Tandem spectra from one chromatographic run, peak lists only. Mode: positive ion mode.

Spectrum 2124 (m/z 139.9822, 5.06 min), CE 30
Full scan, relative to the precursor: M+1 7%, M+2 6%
strong (>30%): 116.9662 139.9824
medium (5-30%): 86.5891 105.7964 125.1478 136.4460

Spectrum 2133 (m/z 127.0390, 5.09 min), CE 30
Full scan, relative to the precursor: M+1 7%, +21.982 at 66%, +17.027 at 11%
strong (>30%): 51.1368 52.8888 67.7085 74.4383 90.3476 97.4237

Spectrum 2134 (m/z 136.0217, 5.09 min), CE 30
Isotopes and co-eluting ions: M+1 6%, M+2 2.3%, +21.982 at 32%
strong (>30%): 68.2050 97.4250 136.0217
medium (5-30%): 51.1819 62.4838 87.5393 100.4720 107.1516

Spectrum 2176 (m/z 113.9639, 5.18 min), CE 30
strong (>30%): 62.6029 68.1631 97.4239

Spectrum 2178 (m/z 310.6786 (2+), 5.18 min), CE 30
strong (>30%): 70.0656 81.0337 85.0285 103.0389 116.0706 129.1021
medium (5-30%): 59.0498 61.0290 69.0341 72.0812 73.0290 84.0445 84.0808 86.0964 87.0443 91.0388 97.0284 97.0524 103.0754 127.0387 145.0495 146.0269 152.1069 195.1124 229.1550 229.6519 230.1498 241.6527 250.6572 268.6582 270.1810 283.6615 343.2343 458.2957
weak (<5%): 74.0606 89.0596

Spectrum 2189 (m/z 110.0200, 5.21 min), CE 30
strong (>30%): 67.9418 67.9459 97.4274
medium (5-30%): 60.1402 76.6228 93.0856

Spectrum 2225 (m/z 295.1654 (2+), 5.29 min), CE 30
strong (>30%): 136.0757
medium (5-30%): 86.0966 120.0808 166.0861 295.1658
weak (<5%): 87.0443

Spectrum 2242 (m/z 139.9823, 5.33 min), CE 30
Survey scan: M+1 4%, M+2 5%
strong (>30%): 68.7524 97.4222 97.4278 116.9660 139.9821
medium (5-30%): 52.6966 53.7045 55.4221 64.2609 65.0959 65.7393 80.8221 109.3195 113.6861 130.1948

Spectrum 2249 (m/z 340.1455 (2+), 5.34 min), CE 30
strong (>30%): 89.0597 103.0390 110.0713 133.0859 257.1395 294.6325 308.6294
medium (5-30%): 68.4353 70.0294 70.0658 74.0605 84.0447 85.0289 86.0968 87.0444 97.4248 102.0549 107.0493 116.0705 120.0809 135.0678 136.0756 146.0597 147.0649 165.0773 182.0926 188.0708 191.0916 216.0664 233.0923 258.1437 283.1201 295.1320 309.1294 317.1427 360.1185

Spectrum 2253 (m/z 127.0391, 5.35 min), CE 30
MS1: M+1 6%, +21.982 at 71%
strong (>30%): 60.2326 63.5020 70.7762 112.9766 113.1996

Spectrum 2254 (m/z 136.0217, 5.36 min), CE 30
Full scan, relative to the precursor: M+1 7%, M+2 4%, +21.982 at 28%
strong (>30%): 68.6332 97.4233 136.0215
medium (5-30%): 53.7114 55.1576 64.2833 67.9043 70.2281 87.2510 87.4020

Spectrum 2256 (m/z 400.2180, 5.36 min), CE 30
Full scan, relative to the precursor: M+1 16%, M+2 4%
strong (>30%): 70.0657 103.0388 400.2151
medium (5-30%): 72.0811 84.0809 86.0965 87.0439 101.0586 129.0547 308.3332 337.1516 355.1594 397.4000

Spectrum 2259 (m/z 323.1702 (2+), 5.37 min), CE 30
strong (>30%): 70.0656 89.0597 96.0443 103.0389 164.1069
medium (5-30%): 59.0496 68.4500 69.0702 81.0337 84.0809 86.0965 87.0441 130.0862 131.0701 133.0859 136.0757 147.0652 178.0864 191.0913 210.1125 274.1267 277.1907
weak (<5%): 68.4460 103.0751 108.0443 121.0859 129.1019 135.0680 165.1106

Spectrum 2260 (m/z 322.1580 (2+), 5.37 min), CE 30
strong (>30%): 84.0810 103.0390 136.0758 164.1072
medium (5-30%): 59.0499 60.0449 68.5164 70.0656 74.0606 86.0966 87.0442 89.0597 96.0444 116.0709 123.0440 129.1021 133.0861 135.0677 139.0865 144.1020 146.0603 147.0656 153.1025 165.0551 182.0811 231.1494 248.1767 259.6239 260.1246 270.1122 281.6380 290.1501 299.1563 299.6509 308.1606 313.1532

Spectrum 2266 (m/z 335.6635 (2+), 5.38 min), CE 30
strong (>30%): 74.0604 84.0810 129.1021
medium (5-30%): 56.0502 70.0294 70.0656 84.0446 85.0844 86.0966 107.0491 118.0650 120.0807 135.0679 136.0758 139.0865 146.0601 156.1132 162.0548 188.0709 192.1020 213.1402 220.0973 231.1489 233.0919 247.1069 248.1758 257.1277 274.1551 290.1501 304.1473 304.6489 334.1394 360.1188
weak (<5%): 99.0079 165.0542 295.6331

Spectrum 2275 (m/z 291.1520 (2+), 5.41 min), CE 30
strong (>30%): 70.0656 84.0810 85.0285 86.0966 116.0707 128.1069 175.1191 211.1132 231.1305 249.1311 306.1597 419.2431
medium (5-30%): 61.0292 69.0341 69.0703 70.6182 75.9777 84.0449 97.0283 104.0528 110.0714 115.3333 127.0391 129.1021 132.1008 158.0925 164.1063 208.1301 210.1246 231.6310 249.6331 438.6971 448.0143 453.3408 539.9692 561.6341

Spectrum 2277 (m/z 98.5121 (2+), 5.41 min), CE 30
strong (>30%): 81.0702
medium (5-30%): 53.0392 55.0548 56.9429 57.9354 70.0658 71.0496 72.9376 79.0546 87.0042 97.0095 98.5120 102.1063 113.9634 131.9740
weak (<5%): 56.0503 74.9382

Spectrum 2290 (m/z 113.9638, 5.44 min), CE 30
strong (>30%): 68.4343 68.4382 97.4217 97.4269
medium (5-30%): 52.2591 73.7225 89.8019 91.3989

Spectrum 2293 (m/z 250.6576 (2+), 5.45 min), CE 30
strong (>30%): 70.0655 98.9840 116.0705 129.1021
medium (5-30%): 59.0497 69.0338 84.0444 84.0809 86.0965 87.0442 98.0599 100.0391 126.0549 139.0867 171.1123 236.1399 242.1860 254.1499
weak (<5%): 69.0704 130.1051 168.1012 229.1553

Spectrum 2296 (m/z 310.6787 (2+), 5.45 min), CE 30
strong (>30%): 70.0656 85.0285 116.0705 129.1021 230.1500 343.2337
medium (5-30%): 61.0290 68.3716 69.0339 74.0604 81.0337 84.0446 84.0809 86.0965 89.0597 91.0388 97.0282 97.4231 98.0602 99.0441 103.0390 109.0284 127.0388 130.1055 145.0497 229.1549 229.6510 241.6522 242.1866 250.6576 251.1593 268.6569 270.1810 325.2240 344.2364 458.2957

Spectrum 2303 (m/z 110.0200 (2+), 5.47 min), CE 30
strong (>30%): 68.9497 78.7711 107.0212 162.7488 209.4960

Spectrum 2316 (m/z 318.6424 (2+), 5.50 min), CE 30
strong (>30%): 110.0712 135.0677 257.1397 286.6349
medium (5-30%): 56.0501 58.0657 68.7053 68.7087 70.0656 72.0812 74.0605 86.0965 97.4245 120.0811 123.0438 136.0751 142.1227 146.0603 159.1130 165.0547 173.1288 182.0812 187.1075 192.1013 201.1230 273.6259 281.6431 283.1187 283.1649 287.1349 295.6401 301.1402 304.6456 309.6364 310.1374 336.1461

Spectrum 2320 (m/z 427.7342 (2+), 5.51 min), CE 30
strong (>30%): 70.0656 86.0966 150.0775 155.0816 215.1393 244.1654 295.1147 306.6706 369.1771 391.1846
medium (5-30%): 72.0812 84.0447 84.0809 102.0548 129.1018 130.0858 134.0808 136.0622 147.1128 197.1285 198.1118 216.1228 225.1234 226.1551 243.1335 245.1687 296.1162 307.1727 343.1642 370.1792 373.1738 392.1922 409.1959 612.3322 613.3348 772.2819

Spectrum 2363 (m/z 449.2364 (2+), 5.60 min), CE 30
strong (>30%): 86.0965 128.1068 380.2102 380.7118 389.2159
medium (5-30%): 69.0704 70.0656 84.0810 85.0285 102.0548 110.0601 128.0706 129.1020 129.1106 130.0861 199.1804 212.1281 225.1238 227.1759 230.1388 241.1904 255.1338 269.1857 330.2036 359.2041 368.2108 389.7164 398.2106 420.1770 425.2029 431.2286 437.2016 440.2299 440.7344 449.2388 455.2141

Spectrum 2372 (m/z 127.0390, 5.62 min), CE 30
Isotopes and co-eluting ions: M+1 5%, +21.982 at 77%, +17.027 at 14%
strong (>30%): 58.8166 59.9759 70.5623 93.6543 102.3085 104.6510

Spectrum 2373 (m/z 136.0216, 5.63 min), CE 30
strong (>30%): 68.4929 68.4961 97.4216 97.4266 136.0217
medium (5-30%): 65.2420 73.4037 75.4520 80.2150 90.5298 91.6993

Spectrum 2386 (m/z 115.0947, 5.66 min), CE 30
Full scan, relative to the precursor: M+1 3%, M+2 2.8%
strong (>30%): 68.5018 68.5056 73.3725 75.0101 97.4244

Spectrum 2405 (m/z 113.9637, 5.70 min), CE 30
strong (>30%): 68.9894 68.9934 93.8856 96.8626

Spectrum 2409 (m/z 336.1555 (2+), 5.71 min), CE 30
strong (>30%): 74.0605 146.0600
medium (5-30%): 56.0501 84.0445 84.0809 86.0966 118.0652 120.0807 129.1021 136.0758 155.0820 203.0816 247.1078 274.1544 327.1505 336.1556 425.2020 570.2566
weak (<5%): 129.0654 135.0676 451.1823

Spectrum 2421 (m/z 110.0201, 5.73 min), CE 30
strong (>30%): 51.3274 59.2362 60.4735 61.1885 63.4028 65.9437 70.2394

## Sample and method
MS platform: Thermo Scientific Q Exactive Plus
